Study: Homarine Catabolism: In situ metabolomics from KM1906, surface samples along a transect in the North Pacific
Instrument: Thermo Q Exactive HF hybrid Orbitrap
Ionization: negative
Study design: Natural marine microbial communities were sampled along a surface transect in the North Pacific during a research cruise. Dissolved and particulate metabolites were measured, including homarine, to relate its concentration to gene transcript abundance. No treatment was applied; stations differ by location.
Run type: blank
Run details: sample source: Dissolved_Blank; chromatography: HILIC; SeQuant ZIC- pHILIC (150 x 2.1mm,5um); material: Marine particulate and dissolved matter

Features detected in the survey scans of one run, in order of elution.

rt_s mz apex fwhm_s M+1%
644 79.956 7.0e4 14 -
645 379.975 7.7e4 18 -
645 272.883 6.2e4 24 -
645 63.961 5.0e4 12 -
646 127.025 9.3e4 18 -
646 121.040 5.0e4 7 -
647 212.240 1.4e5 32 -
647 94.931 1.1e5 9 -
647 168.024 8.8e4 18 -
647 298.914 8.7e4 66 -
647 279.054 8.4e4 7 -
647 345.962 7.3e4 12 -
647 95.028 7.1e4 12 -
649 99.044 7.2e4 7 -
649 222.926 6.1e4 8 -
649 206.163 5.8e4 15 -
650 316.880 6.6e4 35 -
651 184.967 8.4e4 77 -
653 195.939 1.3e5 65 -
653 177.041 1.2e5 18 -
653 229.018 8.9e4 17 -
654 121.029 2.8e5 102 -
654 268.908 8.5e4 20 -
655 89.023 8.7e4 80 -
655 88.039 7.2e4 10 -
656 148.051 2.1e5 8 -
656 110.035 1.3e5 7 -
656 272.883 6.7e4 10 -
657 120.056 2.7e5 6 -
657 163.062 2.5e5 4 -
657 136.051 2.5e5 7 -
657 130.040 2.5e5 5 -
657 105.045 2.3e5 5 -
657 82.040 2.2e5 7 -
657 66.009 2.1e5 7 -
657 131.035 2.1e5 7 -
657 107.024 2.0e5 5 -
657 133.051 2.0e5 5 -
657 122.035 1.8e5 8 -
657 118.040 1.7e5 8 -
657 157.051 1.7e5 7 -
657 95.024 1.5e5 6 -
657 150.066 1.4e5 7 -
657 177.078 1.3e5 8 -
657 189.077 1.2e5 7 -
657 175.062 1.2e5 6 -
657 147.067 1.1e5 8 -
657 111.055 1.1e5 9 -
657 81.045 1.1e5 19 -
657 90.009 1.1e5 9 -
657 108.019 9.1e4 5 -
657 162.067 8.0e4 7 -
657 137.035 7.4e4 9 -
657 187.061 7.2e4 8 -
657 111.019 7.1e4 10 -
657 117.018 6.8e4 24 -
657 134.072 6.8e4 6 -
657 221.154 3.7e4 4 -
658 61.036 7.9e4 15 -
658 123.845 4.7e4 7 -
659 293.891 1.7e5 41 -
659 146.097 5.8e4 12 -
660 227.044 9.6e4 14 -
660 207.992 8.0e4 14 -
660 414.876 5.9e4 15 -
661 95.975 2.4e5 41 -
661 204.913 9.7e4 16 -
661 195.906 7.6e4 23 -
661 96.969 6.1e4 7 -
662 94.931 7.8e4 20 -
662 314.873 6.2e4 7 -
662 170.996 4.0e4 5 -
663 300.904 2.6e5 103 -
663 161.045 7.5e4 72 -
663 328.879 7.0e4 9 -
663 199.007 6.1e4 8 -
663 87.008 5.8e4 17 -
664 394.859 6.3e4 18 -
664 157.988 6.1e4 24 -
665 74.024 5.6e4 7 -
665 100.039 4.5e4 6 -
667 143.071 6.7e4 17 -
667 175.954 6.1e4 14 -
667 215.083 4.4e4 10 -
668 216.922 1.9e5 144 -
668 117.091 1.1e5 27 -
668 173.961 6.4e4 9 -
668 183.102 6.3e4 9 -
668 123.822 4.6e4 32 -
670 131.035 1.6e5 19 -
670 61.036 9.8e4 27 -
671 61.998 2.6e5 40 -
671 92.024 2.2e5 5 -
671 148.051 1.5e5 10 -
671 136.051 1.5e5 4 -
671 150.066 1.2e5 6 -
671 122.035 1.2e5 7 -
671 110.035 1.0e5 7 -
671 107.024 8.7e4 9 -
671 222.926 8.6e4 29 -
671 72.992 6.4e4 19 -
671 115.003 5.6e4 8 -
672 334.895 4.8e4 11 -
673 184.967 7.7e4 10 -
673 146.097 7.4e4 9 -
673 414.876 5.0e4 10 -
674 137.940 8.6e4 14 -
674 356.862 5.6e4 11 -
674 99.044 4.7e4 6 -
675 101.023 6.2e4 15 -
676 354.866 1.5e5 32 -
676 394.859 6.0e4 9 -
676 94.997 5.3e4 7 -
677 157.989 4.9e4 8 -
677 116.961 4.4e4 17 -
678 314.874 6.4e4 8 -
678 111.055 6.3e4 4 -
678 272.884 6.2e4 11 -
678 276.932 5.3e4 7 -
679 294.888 1.2e5 114 -
681 262.908 8.8e4 80 -
681 398.873 5.2e4 10 -
681 210.932 4.8e4 7 -
681 174.961 2.2e5 101 -
681 173.045 7.0e4 8 -
682 92.049 2.3e5 149 -
682 61.115 2.0e5 11 -
682 212.132 1.3e5 106 -
682 157.011 1.1e5 34 -
682 122.035 9.1e4 7 -
682 283.630 7.5e4 245 -
682 178.962 6.3e4 29 -
683 145.051 2.5e5 4 -
683 171.067 2.2e5 6 -
683 130.040 1.9e5 8 -
683 120.056 1.9e5 7 -
683 118.040 1.8e5 4 -
683 212.876 1.5e5 21 -
683 157.051 1.3e5 20 -
683 163.062 1.3e5 6 -
683 133.051 1.2e5 20 -
683 162.067 1.0e5 13 -
683 186.078 9.9e4 19 -
683 144.056 8.3e4 14 -
683 137.035 5.0e4 19 -
684 110.035 8.0e4 16 -
685 212.236 2.3e5 9 -
685 94.931 1.2e5 5 -
685 95.028 7.7e4 22 -
685 146.097 5.5e4 6 -
686 88.003 9.3e4 83 -
686 256.236 7.9e4 69 -
686 195.906 7.2e4 31 -
687 525.006 1.1e5 8 -
687 117.928 6.0e4 47 -
688 71.013 9.4e4 135 -
689 395.005 1.5e5 16 -
689 350.044 1.1e5 10 -
689 93.019 9.0e4 16 -
690 429.019 1.7e5 15 -
690 146.024 4.8e4 6 -
691 432.990 1.1e5 15 -
692 61.998 2.9e5 41 -
692 139.032 9.1e4 18 -
692 115.003 7.3e4 38 -
692 100.039 4.3e4 7 -
693 87.008 7.2e4 26 -
693 123.775 5.2e4 19 -
694 313.931 1.8e5 121 -
694 146.097 6.6e4 11 -
695 227.047 1.2e5 78 -
695 114.019 7.9e4 9 -
695 99.044 4.6e4 10 -
696 82.029 1.7e5 8 -
696 170.027 5.6e4 11 -
696 123.819 4.5e4 9 -
697 341.109 4.7e4 5 -
698 162.067 1.1e5 22 -
698 101.023 8.0e4 32 -
698 314.873 5.8e4 8 -
699 199.170 8.8e4 34 -
699 123.752 4.1e4 7 -
700 101.060 3.0e5 124 -
700 129.091 1.6e5 48 -
700 212.240 1.0e5 8 -
701 311.902 2.5e5 179 -
701 96.984 2.3e5 258 -
701 227.057 1.4e5 6 -
702 370.869 2.0e5 127 -
702 104.034 1.2e5 13 -
702 178.962 9.0e4 8 -
702 165.040 5.6e4 7 -
703 234.922 2.6e5 173 -
703 82.029 2.2e5 9 -
703 95.024 1.5e5 16 -
703 81.045 1.4e5 13 -
703 322.886 1.3e5 56 -
703 65.997 9.8e4 20 -
703 156.951 7.7e4 53 -
703 394.859 7.0e4 27 -
703 356.862 6.0e4 13 -
703 398.874 5.7e4 8 -
703 95.984 5.6e4 8 -
704 256.915 1.3e5 46 -
704 94.962 5.0e4 6 -
705 122.967 2.5e5 25 -
705 222.926 9.1e4 57 -
706 136.051 1.8e5 9 -
706 78.966 1.6e5 69 -
706 196.936 1.1e5 32 -
706 61.036 9.5e4 24 -
706 96.008 7.2e4 9 -
706 316.880 6.6e4 13 -
706 134.072 5.6e4 5 -
706 239.140 5.3e4 8 -
707 120.056 2.2e5 6 -
707 105.045 2.1e5 6 -
707 130.040 2.0e5 5 -
707 157.051 2.0e5 11 -
707 148.051 1.9e5 23 -
707 118.040 1.8e5 11 -
707 163.062 1.7e5 8 -
707 82.040 1.7e5 13 -
707 133.051 1.4e5 22 -
707 122.035 1.3e5 13 -
707 111.055 1.2e5 15 -
707 124.051 1.1e5 17 -
707 254.907 1.1e5 110 -
707 186.078 1.1e5 28 -
707 147.067 1.1e5 13 -
707 189.078 9.8e4 13 -
707 111.019 8.7e4 11 -
707 177.078 8.1e4 11 -
707 157.988 7.9e4 23 -
707 61.037 6.0e4 7 -
707 198.078 5.5e4 5 -
708 147.029 5.7e4 12 -
708 183.102 4.2e4 8 -
708 113.060 3.8e4 8 -
709 312.899 1.9e5 129 -
709 80.011 1.6e5 134 -
709 175.954 6.8e4 30 -
709 328.879 6.6e4 7 -
709 458.839 5.7e4 8 -
709 272.884 5.4e4 11 -
710 204.913 9.6e4 39 -
710 135.035 7.0e4 18 -
711 131.035 2.3e5 13 -
711 107.024 1.5e5 8 -
711 159.067 1.5e5 13 -
711 138.066 1.2e5 18 -
711 99.019 6.9e4 12 -
711 341.109 6.9e4 8 -
712 228.915 1.2e5 70 -
714 105.045 2.4e5 8 -
715 199.018 9.0e4 17 -
715 100.039 6.4e4 7 -
716 414.876 8.5e4 20 -
716 136.936 7.5e4 29 -
716 268.908 7.5e4 46 -
716 210.914 5.9e4 8 -
717 74.992 6.0e4 24 -
717 78.958 5.8e4 8 -
718 150.937 1.3e5 55 -
718 114.019 8.7e4 21 -
718 146.097 6.3e4 24 -
718 341.109 6.1e4 4 -
720 294.888 1.1e5 54 -
720 178.962 7.3e4 29 -
720 87.008 5.0e4 8 -
721 436.858 9.8e4 32 -
722 96.969 7.1e4 21 -
722 236.929 4.5e4 8 -
723 200.944 9.1e4 130 -
723 117.928 5.4e4 12 -
725 334.881 8.3e4 35 -
725 181.014 8.0e4 11 -
725 328.878 5.9e4 8 -
725 398.873 6.4e4 9 -
725 113.060 6.0e4 7 -
725 146.024 4.3e4 13 -
728 262.908 1.4e5 88 -
728 61.037 7.0e4 6 -
728 138.066 6.5e4 7 -
728 165.040 5.0e4 7 -
728 99.019 4.8e4 7 -
729 143.071 4.8e4 25 -
730 212.240 8.7e4 14 -
730 356.862 8.0e4 23 -
730 244.906 6.8e4 9 -
730 334.896 6.4e4 17 -
730 195.906 5.3e4 10 -
731 166.014 7.3e4 19 -
732 190.930 6.3e4 12 -
733 132.029 1.7e5 15 -
733 157.988 6.8e4 17 -
733 458.840 5.2e4 15 -
734 222.915 2.2e5 50 -
735 420.855 5.4e4 8 -
735 198.954 4.8e4 19 -
736 144.056 1.0e5 17 -
736 227.050 9.6e4 16 -
736 406.869 7.2e4 33 -
736 276.932 7.0e4 13 -
736 249.970 6.6e4 12 -
736 114.019 6.6e4 10 -
736 161.045 6.0e4 9 -
736 123.840 4.7e4 10 -
737 293.176 5.1e4 12 -
738 68.013 2.2e5 7 -
738 82.040 2.0e5 5 -
738 66.009 1.6e5 9 -
738 65.997 1.1e5 12 -
738 124.051 9.9e4 21 -
738 97.040 9.7e4 24 -
738 96.008 7.2e4 22 -
738 125.035 6.7e4 10 -
738 93.018 5.8e4 13 -
738 414.876 4.9e4 10 -
739 180.958 6.2e4 20 -
739 99.044 4.3e4 7 -
740 242.997 5.8e4 13 -
741 328.879 6.1e4 7 -
741 206.163 5.7e4 6 -
742 61.001 2.9e5 6 -
743 147.067 1.2e5 38 -
743 123.770 4.4e4 8 -
744 459.114 1.5e5 16 -
744 135.035 6.6e4 29 -
744 156.951 5.2e4 8 -
745 212.017 1.2e5 100 -
745 491.094 8.7e4 14 -
745 95.028 8.4e4 22 -
745 95.029 5.4e4 8 -
746 136.051 2.8e5 9 -
746 134.035 2.3e5 7 -
746 150.066 2.2e5 14 -
746 111.055 2.0e5 9 -
746 110.035 2.0e5 7 -
746 133.051 1.6e5 9 -
746 108.019 1.4e5 12 -
746 99.019 1.3e5 8 -
746 175.062 1.2e5 22 -
746 111.019 1.0e5 9 -
746 61.970 9.9e4 7 -
746 94.931 9.4e4 7 -
746 431.089 8.9e4 16 -
746 503.078 8.6e4 5 -
746 112.998 6.7e4 22 -
746 549.097 6.4e4 11 -
747 165.019 2.0e5 19 -
747 397.113 1.9e5 17 -
747 117.018 1.8e5 16 -
747 212.240 1.6e5 11 -
747 355.154 1.6e5 12 -
747 473.083 1.5e5 11 -
747 184.967 1.0e5 62 -
747 707.307 9.9e4 11 -
747 571.079 7.2e4 12 -
747 135.044 5.0e4 9 -
749 481.096 2.5e5 16 -
749 389.126 9.6e4 15 -
749 227.047 7.9e4 12 -
749 351.143 6.6e4 10 -
750 374.128 1.4e5 12 -
750 102.027 9.7e4 15 -
750 415.141 6.8e4 9 -
751 525.173 7.5e4 10 -
751 72.008 6.2e4 13 -
751 415.125 6.0e4 10 -
751 96.969 5.4e4 13 -
752 120.037 1.1e5 11 -
753 88.003 1.1e5 21 -
754 170.009 1.2e5 15 -
754 147.029 8.7e4 39 -
754 173.011 7.0e4 12 -
755 74.992 6.4e4 30 -
755 131.035 2.8e5 6 -
755 118.040 1.9e5 7 -
755 121.051 1.8e5 17 -
755 159.067 1.4e5 26 -
757 192.998 2.9e5 16 -
757 61.115 1.8e5 60 -
757 232.991 1.3e5 11 -
757 200.944 6.3e4 11 -
757 436.858 5.2e4 11 -
758 175.062 1.0e5 9 -
759 298.963 1.1e5 7 -
759 156.951 5.4e4 10 -
760 163.062 2.3e5 11 -
760 120.056 2.3e5 6 -
760 118.040 2.2e5 4 -
760 94.029 9.0e4 24 -
760 136.936 4.1e4 11 -
762 61.969 7.9e4 7 -
763 256.915 8.1e4 22 -
763 294.889 6.6e4 15 -
764 235.122 1.1e5 26 -
764 334.896 6.4e4 41 -
765 113.060 6.2e4 15 -
